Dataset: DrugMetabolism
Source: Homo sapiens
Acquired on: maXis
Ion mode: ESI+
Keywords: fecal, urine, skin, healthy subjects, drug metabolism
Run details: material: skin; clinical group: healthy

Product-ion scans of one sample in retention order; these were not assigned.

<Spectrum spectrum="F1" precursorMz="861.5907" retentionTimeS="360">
<mass>117.0893 171.1351 175.1295 199.1695 857.6342 858.6462 861.5897</mass>
<h>1 1 1 1 2 1 100</h>
</Spectrum>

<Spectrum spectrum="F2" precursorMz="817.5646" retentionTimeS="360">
<mass>199.1666 200.1703 227.2019 228.2003 755.5941 813.6104 814.6137 815.5818 815.6132 817.5638</mass>
<h>1 1 1 1 1 2 1 1 1 100</h>
</Spectrum>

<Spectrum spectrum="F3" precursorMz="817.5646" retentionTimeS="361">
<mass>199.1683 200.1740 227.2030 813.6187 814.6199 817.5647</mass>
<h>1 1 2 1 1 100</h>
</Spectrum>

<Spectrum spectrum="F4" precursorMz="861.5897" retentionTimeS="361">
<mass>117.0888 157.1170 159.1151 166.1208 171.1410 200.1728 227.2071 228.2145 232.8338 233.0211 255.2310 256.2384 329.1885 365.1575 439.3166 472.3327 700.3853 814.8462 857.3300 857.6331 857.8162 858.6061 858.6562 859.3200 859.5715 859.6159 859.6638 861.5912</mass>
<h>1 1 1 1 1 1 1 1 1 1 1 1 1 1 1 1 1 1 1 1 1 1 2 1 1 1 1 100</h>
</Spectrum>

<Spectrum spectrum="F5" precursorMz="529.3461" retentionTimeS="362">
<mass>85.0997 89.0562 111.1107 115.1141 133.0555 133.0822 141.1627 159.1107 173.1555 177.1132 195.1138 209.1210 221.1364 222.1390 239.1493 240.1571 265.2136 299.3011 401.2032 405.3675 421.1915 449.3840 450.3896 485.3645 511.4023 526.3843 527.2167 527.3896</mass>
<h>4 14 4 3 3 25 6 3 3 9 5 3 5 4 12 3 3 4 3 4 3 100 26 5 5 3 3 14</h>
</Spectrum>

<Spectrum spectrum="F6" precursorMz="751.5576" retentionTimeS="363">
<mass>83.0822 97.0993 101.0921 117.0907 171.1356 175.1323 199.1691 200.1679 227.2005 227.2522 228.2037 255.2316 256.2369 331.2562 337.1130 338.1075 414.1512 427.2079 445.3206 449.3489 507.2965 593.5781 737.4877 747.5211 748.4816 749.4069 749.5433 751.5687</mass>
<h>6 6 6 12 58 11 96 12 100 7 9 81 20 11 9 12 6 7 6 6 6 6 7 6 10 28 8 10</h>
</Spectrum>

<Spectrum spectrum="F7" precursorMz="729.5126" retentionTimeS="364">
<mass>87.0394 101.0918 108.0830 117.0878 137.1042 157.1217 175.1298 195.1471 227.2020 233.1727 244.1641 375.9298 726.5608 727.5511 729.5118</mass>
<h>1 1 1 1 1 1 1 1 1 1 1 1 1 1 100</h>
</Spectrum>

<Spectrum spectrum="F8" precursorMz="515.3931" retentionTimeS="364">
<mass>115.0702 139.0266 149.1253 173.0777 179.0613 192.0964 210.1146 233.1810 235.1252 297.2831 309.2130 479.3472 489.8019 512.3682 513.3459 513.4132 515.3950</mass>
<h>3 3 2 2 2 3 3 3 2 2 2 2 5 2 2 100 77</h>
</Spectrum>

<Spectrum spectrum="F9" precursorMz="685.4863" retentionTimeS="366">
<mass>227.2014 603.4478 604.4515 683.4551 683.5455 685.4860</mass>
<h>1 2 1 1 1 100</h>
</Spectrum>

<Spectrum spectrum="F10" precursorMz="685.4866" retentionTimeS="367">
<mass>172.1405 485.3216 603.4421 604.4487 605.4457 685.4862</mass>
<h>1 1 8 5 1 100</h>
</Spectrum>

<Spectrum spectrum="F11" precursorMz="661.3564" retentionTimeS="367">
<mass>101.0916 117.0896 123.0856 133.0802 139.0720 151.1059 171.1373 175.1316 195.1517 199.1742 218.9337 227.2008 238.1480 255.2322 256.2317 283.1719 293.2075 425.2997 541.4065 542.4244 581.4595 607.3943 657.4978 658.4989 659.3585 659.4323 659.5001 661.3568</mass>
<h>2 3 1 2 2 1 9 3 1 3 1 8 1 11 2 1 2 2 4 2 5 1 2 2 1 2 2 100</h>
</Spectrum>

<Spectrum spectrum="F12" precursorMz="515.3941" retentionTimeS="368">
<mass>119.0770 138.0887 169.1934 175.0750 272.1794 327.0550 355.1548 363.7941 386.3258 402.3457 403.2430 415.7985 427.3390 430.2392 460.1062 460.2974 460.8424 466.3474 466.8636 467.3375 472.8039 475.8337 476.3170 476.4013 491.8065 512.4005 513.4138 515.3916</mass>
<h>2 2 2 2 3 2 2 2 2 2 2 2 2 2 3 2 2 7 2 5 2 2 3 2 3 5 18 100</h>
</Spectrum>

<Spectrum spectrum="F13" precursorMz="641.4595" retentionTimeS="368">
<mass>117.0861 175.1302 559.4182 560.4229 561.4253 641.4608</mass>
<h>1 1 35 9 4 100</h>
</Spectrum>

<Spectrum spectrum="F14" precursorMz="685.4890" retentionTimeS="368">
<mass>117.0906 159.1358 166.1286 175.1273 190.8980 199.1699 204.1525 355.2607 367.1503 368.1416 442.3153 602.4890 603.3374 603.3821 603.4448 604.3988 604.4505 605.4492 606.4524 632.0243 634.7287 648.9090 681.5430 682.6163 683.5101 685.4871</mass>
<h>2 1 1 1 1 1 1 1 1 1 1 1 1 1 34 1 13 2 1 1 1 1 1 1 2 100</h>
</Spectrum>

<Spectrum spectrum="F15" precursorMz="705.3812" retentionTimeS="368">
<mass>149.0629 159.1366 161.0918 173.0974 207.1481 279.2336 337.1228 365.1342 366.1404 367.1419 389.1833 405.2109 415.2520 515.3859 553.2892 574.4290 584.0556 585.4460 586.4354 616.4391 625.4948 701.4704 702.4582 702.5172 702.9824 703.4810 703.5158 705.3823</mass>
<h>1 2 1 1 2 1 1 15 5 2 1 2 3 2 1 1 1 2 1 1 3 1 1 2 1 4 4 100</h>
</Spectrum>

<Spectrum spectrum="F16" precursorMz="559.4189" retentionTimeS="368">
<mass>77.0562 97.1012 115.0722 115.1064 117.0853 123.1249 139.0739 142.0851 159.1346 173.1545 175.1301 181.1173 197.0809 227.1223 227.2092 231.0019 251.2545 278.2574 294.2786 369.2998 447.2675 467.3499 467.4296 529.8433 539.4383 556.4260 556.5172 559.4186</mass>
<h>4 6 4 6 20 4 4 4 4 8 14 4 4 4 5 5 5 4 4 4 4 5 4 6 13 16 5 100</h>
</Spectrum>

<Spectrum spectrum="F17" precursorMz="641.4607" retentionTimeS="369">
<mass>99.0787 117.0879 559.4183 560.4213 561.4258 639.5074 641.4599</mass>
<h>1 1 32 9 1 1 100</h>
</Spectrum>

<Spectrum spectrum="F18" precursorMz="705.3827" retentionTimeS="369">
<mass>113.1243 171.1348 175.1333 179.1306 204.1538 227.2025 234.1770 255.2292 262.1960 276.1231 365.1395 366.1447 368.1483 415.2449 417.2604 449.1708 533.3710 585.4328 588.3303 599.9563 605.4398 606.4561 625.4879 626.4930 702.4882 703.4849 703.5505 705.3815</mass>
<h>1 1 2 1 2 1 1 1 1 1 11 4 1 1 1 1 1 2 1 1 1 1 3 2 2 3 2 100</h>
</Spectrum>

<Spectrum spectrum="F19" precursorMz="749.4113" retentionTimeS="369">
<mass>115.0667 117.0876 118.0906 157.1008 164.1138 171.1371 175.1324 178.1229 228.8369 233.1764 264.1772 337.1064 573.4169 629.4575 630.3970 632.3685 670.5214 679.4637 692.7958 745.1866 745.5171 745.8449 746.1795 746.5134 746.5508 747.5033 747.5497 749.4083</mass>
<h>3 9 3 3 3 2 4 2 2 4 2 5 3 10 3 2 3 3 3 2 9 7 10 4 3 3 5 100</h>
</Spectrum>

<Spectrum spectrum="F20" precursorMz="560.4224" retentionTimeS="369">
<mass>109.1009 115.0579 115.1094 117.0887 175.1410 179.1747 192.1797 233.1453 233.1773 242.1243 277.1433 282.1942 291.2012 299.1671 305.1245 317.2489 323.2576 338.1938 342.3039 367.1948 378.2193 389.2312 434.1021 435.2857 503.3318 553.2629 557.4402 558.4362</mass>
<h>34 66 43 100 45 53 36 47 70 36 35 36 42 41 51 34 35 36 34 34 47 62 38 46 36 36 85 55</h>
</Spectrum>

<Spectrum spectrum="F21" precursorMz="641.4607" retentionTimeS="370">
<mass>99.0753 117.0876 157.1213 175.1279 559.4186 560.4238 561.4175 641.4610</mass>
<h>2 3 2 1 59 15 2 100</h>
</Spectrum>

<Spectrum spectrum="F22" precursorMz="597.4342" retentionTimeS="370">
<mass>97.1018 99.0771 117.0889 156.1016 172.1207 173.0800 195.1217 245.1398 281.1148 294.3181 310.3268 311.3043 327.3382 328.3445 433.2568 503.3106 515.3931 516.3947 517.3994 560.5138 595.3420 595.4797 597.4340</mass>
<h>1 1 1 1 1 1 1 1 1 1 1 1 1 1 1 1 30 9 2 1 1 1 100</h>
</Spectrum>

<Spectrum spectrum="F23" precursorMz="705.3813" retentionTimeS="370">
<mass>87.0522 89.0554 101.0887 124.0857 124.9983 159.1242 175.1293 177.1116 199.1057 205.1366 208.1323 233.1692 239.1435 261.8476 265.1729 266.1648 365.1386 366.1481 371.1057 468.3579 486.7984 585.4230 604.4334 625.4863 626.4899 703.1033 703.4590 705.3826</mass>
<h>1 1 2 1 1 1 3 2 1 1 1 1 1 1 2 1 14 4 1 1 1 2 1 5 1 2 2 100</h>
</Spectrum>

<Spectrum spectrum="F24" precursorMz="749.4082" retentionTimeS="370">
<mass>101.0910 115.0687 117.0917 157.1274 166.0975 221.1354 254.1734 337.1103 344.3006 360.0238 362.9465 365.1378 421.2887 458.3190 541.3870 629.4534 648.4720 669.5026 671.5150 679.4820 712.5045 727.5163 745.1687 745.5093 745.8417 746.5531 747.5285 749.4069</mass>
<h>3 1 1 2 1 1 1 2 1 1 1 1 1 1 2 2 3 3 1 2 1 2 1 5 4 2 2 100</h>
</Spectrum>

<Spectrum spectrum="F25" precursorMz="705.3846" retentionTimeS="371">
<mass>87.0778 89.0567 103.0737 115.0725 117.0883 133.0818 159.1428 166.0888 171.1296 175.1329 207.1471 337.1090 343.3222 365.1359 366.1401 501.3174 515.4352 585.4307 586.4232 625.4894 626.4969 627.4938 662.4266 701.5114 702.5128 702.5567 703.4945 705.3829</mass>
<h>1 2 1 1 1 2 2 1 2 2 2 1 2 16 2 1 1 3 1 5 5 2 1 1 1 2 3 100</h>
</Spectrum>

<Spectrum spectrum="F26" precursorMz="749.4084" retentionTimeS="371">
<mass>84.0388 99.0784 117.0864 131.0875 133.0832 146.1140 159.1334 177.1110 178.1107 234.8344 239.0944 255.2613 302.2041 337.1074 391.1957 451.2914 517.2053 669.5253 745.1772 745.5048 745.8414 746.1773 746.2179 746.5057 746.5386 747.5363 747.6132 749.4081</mass>
<h>1 2 1 1 4 1 1 3 1 1 1 2 2 2 1 2 1 1 3 3 4 1 2 2 2 2 2 100</h>
</Spectrum>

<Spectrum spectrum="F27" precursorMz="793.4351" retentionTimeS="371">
<mass>81.0304 97.0972 117.0865 133.0839 144.0737 159.1358 166.1329 175.1314 177.1093 233.1848 305.1713 337.1039 397.2454 438.3506 546.3542 550.9348 612.5208 688.7145 713.5544 714.5516 747.4666 758.2839 789.5496 790.0923 790.5552 791.5300 791.5847 793.4344</mass>
<h>2 2 2 2 2 2 2 4 2 3 2 3 2 2 2 2 3 2 2 2 2 2 2 2 2 2 3 100</h>
</Spectrum>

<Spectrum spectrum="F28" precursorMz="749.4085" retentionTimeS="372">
<mass>111.1130 115.0737 117.0907 133.0766 175.1348 178.1259 205.1986 208.1539 270.1788 274.2083 281.1874 337.1092 375.4485 505.3232 629.4574 629.4993 630.4612 633.3970 648.4734 669.5134 670.5186 745.5139 745.8476 746.5079 746.5546 747.5170 747.5436 749.4086</mass>
<h>1 2 3 1 2 1 1 1 1 1 1 2 1 1 3 1 1 1 1 3 1 4 3 2 1 2 2 100</h>
</Spectrum>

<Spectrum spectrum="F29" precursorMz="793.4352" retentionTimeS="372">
<mass>99.0789 117.0892 118.0929 133.0785 209.1060 262.1937 292.2350 313.1786 320.2305 333.2214 337.1018 378.7143 423.3754 438.0813 459.2747 673.4927 674.4027 674.4780 692.4951 693.4949 713.5382 714.5348 773.6052 789.5714 790.5444 790.5750 791.5711 793.4341</mass>
<h>2 2 2 2 2 2 2 2 2 2 2 2 2 2 2 4 2 2 2 2 4 2 2 2 2 2 3 100</h>
</Spectrum>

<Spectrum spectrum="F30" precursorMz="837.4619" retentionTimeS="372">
<mass>85.0972 99.0762 101.0923 117.0878 159.1326 166.1285 233.1738 275.2269 297.2845 325.8896 381.3236 397.7180 398.2890 409.2660 425.3157 438.2939 438.7837 574.8898 631.3935 632.9756 736.5316 738.5178 757.5573 833.6517 834.6241 835.1154 835.7986 837.4594</mass>
<h>3 4 3 4 4 4 6 3 4 3 3 3 3 3 3 3 3 3 4 3 6 3 4 5 4 3 4 100</h>
</Spectrum>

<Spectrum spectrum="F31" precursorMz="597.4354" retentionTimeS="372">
<mass>207.2115 211.1737 243.1702 255.2372 281.1909 310.3092 311.3146 327.3422 365.1287 369.2320 411.8772 507.4441 515.3499 515.3944 516.3977 517.3920 563.4741 577.4420 577.9432 594.6066 595.3517 595.4426 595.6035 597.4351</mass>
<h>1 1 1 1 1 2 1 1 1 1 1 1 1 11 1 1 1 1 1 2 1 1 1 100</h>
</Spectrum>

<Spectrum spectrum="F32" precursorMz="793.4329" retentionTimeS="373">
<mass>81.0298 117.0909 133.0864 159.1363 174.0689 175.1264 181.0840 197.1292 217.1781 234.0732 337.1132 413.8566 457.8013 521.0935 579.8571 584.1995 673.5143 674.5095 692.5037 713.5282 714.5422 789.5200 789.5734 790.5440 791.2446 791.5505 791.6221 793.4358</mass>
<h>1 3 2 3 1 3 1 1 2 2 2 2 1 2 1 1 1 1 1 6 4 1 2 1 2 2 1 100</h>
</Spectrum>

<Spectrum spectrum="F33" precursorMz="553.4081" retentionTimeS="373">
<mass>146.1015 213.1753 298.3483 471.3958 472.3737 550.6293 551.5139 551.6304 553.4072</mass>
<h>1 1 1 1 2 45 2 22 100</h>
</Spectrum>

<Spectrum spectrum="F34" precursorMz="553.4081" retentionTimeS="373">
<mass>211.1331 295.2258 550.6293 551.4601 551.4978 551.6316 553.4084</mass>
<h>1 1 23 1 1 12 100</h>
</Spectrum>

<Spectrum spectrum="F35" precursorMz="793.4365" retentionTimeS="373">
<mass>101.0919 117.0869 159.1363 173.1514 175.1287 193.1146 200.1214 233.1690 234.1973 287.6843 337.0939 381.2363 423.3137 466.2837 503.3022 556.8717 673.4855 682.0186 692.5017 713.5427 714.5432 767.1341 789.5476 790.5457 790.5973 791.2767 791.5882 793.4331</mass>
<h>2 2 5 1 4 2 1 1 1 1 1 1 2 2 2 1 5 2 2 3 4 2 3 2 3 1 2 100</h>
</Spectrum>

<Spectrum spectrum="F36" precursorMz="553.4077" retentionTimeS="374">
<mass>211.1321 277.2159 298.3469 299.2586 550.6303 551.6319 553.4078</mass>
<h>1 1 1 1 26 13 100</h>
</Spectrum>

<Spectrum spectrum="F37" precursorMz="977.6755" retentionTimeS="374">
<mass>101.0929 157.1213 206.1374 227.1998 228.2067 302.2046 464.1536 467.0130 483.2730 508.8797 519.4053 545.3572 569.8964 656.4847 709.0204 777.5129 779.2563 820.5991 820.8051 892.8559 973.6245 973.6732 973.7224 974.7222 974.7572 975.6236 975.6837 977.6715</mass>
<h>1 1 1 7 3 1 1 1 1 1 1 1 1 1 1 2 1 1 1 1 1 1 3 1 1 1 1 100</h>
</Spectrum>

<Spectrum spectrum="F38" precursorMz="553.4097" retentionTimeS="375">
<mass>80.0510 211.1345 298.3496 299.3583 511.3346 550.5370 550.6315 551.4000 551.5162 551.6330 553.4065</mass>
<h>1 3 1 1 1 2 57 2 2 33 100</h>
</Spectrum>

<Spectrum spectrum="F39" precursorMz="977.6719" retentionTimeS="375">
<mass>133.0831 174.1232 219.1431 227.1284 227.1698 227.2016 227.2366 228.0808 233.1767 256.2187 316.2849 324.2661 386.3969 399.1743 554.1375 650.7625 711.2609 729.8016 777.4941 842.3356 853.9850 926.6017 972.7338 973.7125 974.7249 975.4066 975.7452 977.6740</mass>
<h>1 1 1 1 1 7 1 1 1 1 1 1 1 1 1 1 1 1 1 1 1 1 1 3 3 1 1 100</h>
</Spectrum>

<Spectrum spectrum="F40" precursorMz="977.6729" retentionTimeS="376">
<mass>115.0737 156.0579 159.1422 228.2054 229.2038 236.1657 285.0159 294.1531 312.2280 331.1988 337.0958 365.1435 460.3575 485.3038 515.8276 561.3261 648.7369 763.9568 767.5026 924.9477 959.0140 972.7227 973.6738 973.7238 974.3884 974.6829 974.7534 977.6774</mass>
<h>1 2 4 4 1 1 1 2 2 2 1 2 1 2 2 2 2 2 2 2 1 2 2 5 2 3 4 100</h>
</Spectrum>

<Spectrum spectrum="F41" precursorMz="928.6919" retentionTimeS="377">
<mass>99.0361 117.0876 133.0767 173.0841 173.1105 177.1106 225.1760 227.2008 228.2016 244.1582 252.1660 333.1814 341.3476 381.2749 421.2332 658.9508 808.0007 845.6314 890.9468 912.0940 917.7546 924.6274 925.1841 925.5090 925.6276 925.9780 926.5134 928.6873</mass>
<h>3 8 3 3 3 3 3 100 8 3 3 3 2 3 3 3 3 4 3 3 3 4 3 25 7 3 13 71</h>
</Spectrum>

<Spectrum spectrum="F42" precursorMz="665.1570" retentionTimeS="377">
<mass>87.0377 99.0777 108.0826 115.0497 115.0717 117.0901 118.0942 137.1026 157.1199 159.1389 175.1331 204.1525 233.1715 291.2163 296.9132 367.2708 439.2061 483.3440 495.2643 496.2746 551.3260 552.3406 607.3879 661.3376 662.3521 662.5356 663.4572 663.5989</mass>
<h>13 16 23 11 12 100 16 19 25 21 60 27 67 26 15 13 13 11 23 29 26 10 21 10 20 15 61 13</h>
</Spectrum>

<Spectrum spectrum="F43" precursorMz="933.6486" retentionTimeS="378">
<mass>160.1454 173.1156 227.1974 228.2005 255.2344 256.2294 288.1187 297.1304 310.2154 315.2121 588.4189 715.0352 733.5085 763.3434 926.1217 929.5798 929.6906 930.7020 931.6990 933.6479</mass>
<h>1 1 4 2 2 1 1 1 1 1 1 1 1 1 1 1 4 3 1 100</h>
</Spectrum>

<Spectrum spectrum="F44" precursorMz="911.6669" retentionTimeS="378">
<mass>87.0398 173.1105 175.1373 199.1721 217.1818 227.1588 227.1992 228.2034 236.1583 241.9046 251.1357 255.2337 256.2381 310.2055 319.2162 333.2655 447.2936 527.4172 615.5625 631.9991 872.7158 880.5215 907.6073 908.0789 908.6186 908.6755 909.3062 911.6786</mass>
<h>3 3 5 19 4 3 100 19 3 3 3 3 3 3 3 3 3 3 3 3 3 3 5 3 5 3 3 5</h>
</Spectrum>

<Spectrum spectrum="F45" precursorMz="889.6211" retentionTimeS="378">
<mass>227.1992 228.2048 229.2084 885.6686 886.6753 889.6205</mass>
<h>2 1 1 2 1 100</h>
</Spectrum>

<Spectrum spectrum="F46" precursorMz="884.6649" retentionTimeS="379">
<mass>81.0287 115.0660 117.0830 131.0700 133.0801 179.0013 195.1557 199.1688 217.1068 227.1702 227.2005 228.2010 231.2260 233.1729 255.2295 256.2402 315.2521 403.3021 444.3200 535.3509 551.2182 689.4339 801.5819 815.7119 881.4882 881.6127 882.4972 884.6644</mass>
<h>3 3 3 3 3 3 4 8 8 4 100 12 3 3 9 6 3 3 3 3 3 3 3 3 26 3 13 93</h>
</Spectrum>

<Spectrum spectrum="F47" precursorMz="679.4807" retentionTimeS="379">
<mass>99.0763 100.0815 115.0732 117.0892 157.1223 175.1336 206.1426 235.1596 248.1681 264.1823 313.1968 331.2119 337.1068 338.1057 342.2213 365.1372 366.1418 367.1472 389.2500 410.2686 429.2773 438.3004 447.3173 467.3032 505.3375 526.3562 603.4362 604.4474</mass>
<h>4 4 3 11 6 5 9 5 4 7 4 5 51 5 4 100 26 3 4 4 3 5 4 5 3 4 7 5</h>
</Spectrum>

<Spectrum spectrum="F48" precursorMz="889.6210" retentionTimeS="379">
<mass>117.0869 227.2000 228.2051 233.1782 689.4446 885.6632 886.6804 887.6973 889.6222</mass>
<h>1 4 1 1 1 3 1 1 100</h>
</Spectrum>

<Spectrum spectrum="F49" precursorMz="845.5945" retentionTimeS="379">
<mass>117.0867 227.2011 228.1994 309.2700 337.1082 349.2579 811.5107 841.6429 841.9108 842.2457 842.6489 842.9091 843.5868 845.5952</mass>
<h>1 3 1 1 1 1 1 1 2 1 2 1 1 100</h>
</Spectrum>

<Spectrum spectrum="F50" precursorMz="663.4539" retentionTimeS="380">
<mass>83.0825 87.0395 99.0761 101.0920 108.0830 115.0722 117.0869 137.1040 166.1259 175.1318 204.1490 233.1725 262.1940 291.2088 327.0764 349.2641 383.1417 439.2117 440.2094 495.2663 496.2719 497.2669 551.3328 552.3240 553.3593 607.3942 608.3939 663.4586</mass>
<h>6 9 9 8 24 7 34 11 10 30 6 18 6 8 10 10 16 27 11 58 15 9 61 31 8 50 38 100</h>
</Spectrum>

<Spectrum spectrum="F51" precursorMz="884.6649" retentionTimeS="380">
<mass>101.0896 119.0487 137.1027 159.1413 173.1166 199.1675 208.1380 217.1023 227.2006 228.2038 229.2127 233.1700 255.2296 262.1935 328.7326 333.2690 335.2038 349.2584 471.2182 716.9996 823.6136 824.5927 825.6166 854.3774 881.4880 881.6856 881.9592 884.6666</mass>
<h>3 2 3 2 2 8 2 3 100 12 2 2 4 2 2 2 2 3 3 2 8 4 3 3 17 3 2 32</h>
</Spectrum>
